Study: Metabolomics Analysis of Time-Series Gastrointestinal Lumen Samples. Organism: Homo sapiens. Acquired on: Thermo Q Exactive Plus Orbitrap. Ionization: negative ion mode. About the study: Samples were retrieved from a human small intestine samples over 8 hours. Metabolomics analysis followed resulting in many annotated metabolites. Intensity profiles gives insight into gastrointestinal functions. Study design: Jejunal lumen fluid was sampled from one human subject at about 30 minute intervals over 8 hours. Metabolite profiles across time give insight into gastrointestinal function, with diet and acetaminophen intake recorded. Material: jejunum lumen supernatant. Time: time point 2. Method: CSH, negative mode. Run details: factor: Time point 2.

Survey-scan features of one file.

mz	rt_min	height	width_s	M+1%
135.0344	12.29	2.6e5	10	-
212.9266	12.29	2.2e5	6	-
389.2896	12.29	1.5e5	4	-
533.4050	12.29	5.6e4	5	-
213.0208	12.30	1.5e5	20	-
304.2069	12.30	1.4e5	5	-
371.2357	12.30	1.1e5	9	-
136.0151	12.30	5.5e4	4	-
213.0890	12.32	1.6e5	14	-
269.2479	12.32	1.1e5	2	-
1054.1230	12.32	5.7e4	3	-
174.1121	12.32	1.3e5	3	-
322.9661	12.32	5.7e4	13	-
212.0217	12.33	4.0e5	4	-
348.2300	12.33	1.2e5	11	-
269.2116	12.33	5.6e4	9	-
137.0259	12.34	1.6e5	5	-
287.1138	12.34	1.3e5	5	-
334.1057	12.34	1.1e5	12	-
144.1096	12.35	1.7e5	13	-
160.0965	12.35	1.6e5	12	-
388.2695	12.35	1.0e5	10	-
373.3131	12.36	5.5e4	5	-
126.0909	12.36	3.7e5	28	-
372.2744	12.36	2.4e5	20	-
135.0436	12.36	1.3e5	3	-
187.0961	12.36	6.7e4	25	-
146.0233	12.36	6.5e4	15	-
255.1528	12.37	1.8e5	8	-
245.9828	12.37	1.3e5	11	-
199.0440	12.37	6.2e4	16	-
206.1617	12.37	5.7e4	2	-
204.9395	12.37	5.5e4	4	-
227.2007	12.38	2.2e5	7	-
151.0386	12.38	1.5e5	4	-
304.2117	12.38	1.4e5	3	-
262.9756	12.38	1.0e5	10	-
320.9337	12.38	5.8e4	5	-
196.0238	12.39	1.7e5	16	-
383.1733	12.39	1.1e5	11	-
370.2583	12.39	6.7e4	31	-
290.1753	12.40	1.9e5	14	-
137.0342	12.40	1.4e5	7	-
239.1258	12.40	1.4e5	2	-
119.9454	12.40	1.3e5	5	-
354.2639	12.40	1.1e5	3	-
292.1908	12.40	7.8e4	7	-
367.2562	12.40	6.4e4	5	-
121.0279	12.41	3.8e5	34	-
356.2796	12.41	2.7e5	30	-
212.9261	12.41	2.2e5	3	-
199.1693	12.41	2.1e5	18	-
435.3402	12.41	1.7e5	14	-
212.0476	12.41	1.6e5	5	-
129.0542	12.42	2.1e5	27	-
312.1712	12.42	1.7e5	7	-
221.1536	12.42	1.4e5	6	-
171.1013	12.43	3.8e5	34	-
328.1673	12.43	1.4e5	4	-
213.1358	12.43	1.3e5	7	-
402.9367	12.43	5.7e4	6	-
225.1096	12.43	2.7e5	26	-
294.1785	12.43	2.5e5	30	-
135.0342	12.43	2.3e5	9	-
375.1776	12.43	1.2e5	8	-
274.1804	12.44	2.6e5	26	-
123.0106	12.44	2.1e5	17	-
212.0995	12.44	2.1e5	6	-
138.0182	12.44	1.7e5	3	-
232.1695	12.44	1.5e5	3	-
240.1596	12.44	1.3e5	9	-
338.9361	12.44	1.2e5	2	-
254.1000	12.44	1.2e5	6	-
207.1379	12.44	1.1e5	2	-
393.1706	12.44	1.1e5	3	-
242.1750	12.44	7.4e4	33	-
146.9644	12.44	5.9e4	15	-
420.9395	12.44	5.7e4	9	-
140.1065	12.45	1.2e5	3	-
171.0261	12.45	6.2e4	3	-
215.0813	12.45	6.0e4	9	-
200.1286	12.45	1.9e5	2	-
297.2425	12.45	1.2e5	7	-
211.0661	12.45	5.5e4	6	-
130.9502	12.46	1.1e5	5	-
283.2546	12.46	6.3e4	4	-
241.2163	12.46	6.2e4	8	-
240.0986	12.46	6.2e4	5	-
324.9208	12.47	1.2e5	12	-
441.2794	12.47	6.7e4	10	-
371.2354	12.47	6.1e4	3	-
199.0440	12.48	1.2e5	2	-
262.0666	12.48	6.1e4	6	-
212.0960	12.49	2.6e5	32	-
174.1122	12.49	1.8e5	3	-
410.2927	12.49	1.4e5	6	-
186.0382	12.49	1.2e5	3	-
115.0749	12.49	1.1e5	12	-
287.1969	12.49	1.1e5	4	-
121.9425	12.49	6.5e4	7	-
268.1158	12.50	1.2e5	10	-
157.0855	12.51	3.4e5	40	-
169.0858	12.51	9.1e4	7	-
143.9899	12.52	1.6e5	9	-
131.0698	12.52	1.5e5	6	-
201.9395	12.52	1.0e5	5	-
172.0965	12.52	2.8e5	30	-
141.0472	12.52	1.9e5	11	-
181.0526	12.52	1.2e5	9	-
292.1908	12.53	6.3e4	5	-
221.1537	12.54	1.4e5	3	-
241.1053	12.54	1.2e5	2	-
435.3297	12.54	9.8e4	2	-
215.0670	12.55	5.5e4	2	-
215.0811	12.56	9.8e4	6	-
232.9746	12.56	8.9e4	15	-
207.1377	12.56	7.3e4	7	-
417.3038	12.56	6.1e4	8	-
283.2545	12.56	5.6e4	4	-
135.0344	12.56	2.2e5	6	-
119.0235	12.56	6.2e4	8	-
212.1003	12.57	1.5e5	6	-
213.0890	12.58	1.7e5	7	-
268.8000	12.58	1.2e5	3	-
242.9843	12.58	5.4e4	4	-
135.0343	12.59	2.0e5	6	-
116.9270	12.59	1.8e5	6	-
265.9459	12.59	1.4e5	8	-
213.9250	12.59	1.0e5	7	-
263.9491	12.59	3.0e5	23	-
406.9234	12.59	1.1e5	6	-
158.1254	12.59	1.1e5	7	-
262.0664	12.59	9.3e4	7	-
461.3656	12.59	5.8e4	6	-
143.0234	12.59	5.4e4	6	-
118.9680	12.60	2.7e5	33	-
370.2427	12.60	1.8e5	2	-
123.0072	12.60	1.1e5	4	-
146.0233	12.60	1.1e5	7	-
341.1264	12.60	9.4e4	5	-
354.2636	12.60	6.4e4	5	-
179.0733	12.60	5.7e4	2	-
280.9776	12.61	3.4e5	51	-
240.9825	12.61	1.5e5	2	-
411.2867	12.62	1.7e5	7	-
233.1537	12.62	1.4e5	6	-
286.0352	12.63	2.2e5	5	-
241.0186	12.63	2.0e5	3	-
256.9329	12.63	6.0e4	9	-
326.9175	12.64	5.9e4	3	-
201.0242	12.64	5.9e4	2	-
158.9771	12.65	1.7e5	5	-
168.0288	12.65	1.4e5	4	-
159.1012	12.66	3.4e5	33	-
211.9282	12.66	3.2e5	22	-
492.3610	12.66	2.0e5	4	-
370.0325	12.66	1.5e5	4	-
187.1327	12.66	1.2e5	3	-
216.9326	12.66	1.2e5	3	-
334.1056	12.66	1.1e5	7	-
203.0315	12.66	1.1e5	5	-
226.9618	12.66	1.1e5	3	-
241.2162	12.66	6.3e4	5	-
215.0814	12.66	5.8e4	4	-
240.9774	12.66	2.2e5	6	-
364.9775	12.66	1.5e5	4	-
383.1735	12.66	5.7e4	7	-
145.0855	12.67	3.2e5	6	-
183.0317	12.67	2.5e5	3	-
136.9897	12.67	2.2e5	7	-
137.0260	12.67	1.8e5	12	-
346.0656	12.67	1.2e5	4	-
257.0510	12.67	1.1e5	4	-
134.0456	12.68	4.0e5	4	-
173.1169	12.68	3.3e5	21	-
220.0190	12.68	2.8e5	2	-
285.9989	12.68	2.0e5	4	-
416.9523	12.68	2.0e5	4	-
240.1051	12.68	1.5e5	6	-
305.9861	12.68	1.3e5	4	-
300.1256	12.68	1.2e5	5	-
269.0875	12.69	3.1e5	6	-
334.9493	12.69	2.7e5	8	-
272.0952	12.69	2.6e5	7	-
266.9623	12.69	2.4e5	9	-
273.9780	12.69	2.3e5	3	-
215.0035	12.69	2.3e5	3	-
369.9962	12.69	1.8e5	4	-
350.9620	12.69	1.3e5	4	-
175.0962	12.69	1.1e5	2	-
258.0791	12.69	1.1e5	5	-
252.9464	12.69	1.1e5	8	-
200.8578	12.69	1.1e5	3	-
391.2751	12.69	9.9e4	6	-
402.9368	12.69	9.8e4	4	-
142.9945	12.69	4.2e5	1	-
348.9650	12.69	3.8e5	11	-
155.0003	12.69	3.4e5	4	-
412.9655	12.69	3.4e5	2	-
171.0261	12.69	3.1e5	3	-
